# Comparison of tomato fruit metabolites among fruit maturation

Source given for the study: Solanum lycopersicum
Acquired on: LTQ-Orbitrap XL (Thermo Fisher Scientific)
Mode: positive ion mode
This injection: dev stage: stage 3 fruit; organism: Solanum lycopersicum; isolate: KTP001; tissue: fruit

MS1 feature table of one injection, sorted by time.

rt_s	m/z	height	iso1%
1828	235.175	4.5e4	-
1830	556.275	4.8e4	-
1836	199.281	5.8e4	-
1836	841.329	4.2e4	50
1836	199.279	3.5e4	-
1839	327.076	5.4e4	-
1839	101.060	5.3e4	-
1841	392.264	3.6e4	-
1845	235.176	8.4e4	-
1847	645.292	7.2e4	37
1847	353.138	3.8e4	-
1849	474.158	6.4e4	21
1849	577.914	3.5e4	-
1855	327.060	4.4e4	-
1862	327.067	5.5e4	-
1866	201.008	4.5e4	-
1866	235.176	4.3e4	-
1868	645.292	2.7e5	36
1868	187.097	3.7e4	-
1871	577.877	4.7e4	-
1875	235.187	4.8e4	-
1879	199.282	8.0e4	-
1881	235.184	1.0e5	-
1881	235.186	6.6e4	-
1881	255.159	5.9e4	-
1881	376.047	3.5e4	-
1883	577.992	4.8e4	-
1885	474.158	1.5e5	30
1885	611.287	1.2e5	14
1885	818.413	7.5e4	73
1885	327.080	6.5e4	-
1885	137.096	6.0e4	-
1885	1101.696	6.0e4	-
1885	122.964	4.2e4	-
1885	807.345	3.9e4	67
1885	578.089	3.7e4	-
1886	1092.987	2.4e5	109
1886	1093.738	2.1e5	-
1886	1092.736	1.3e5	-
1886	625.276	9.2e4	-
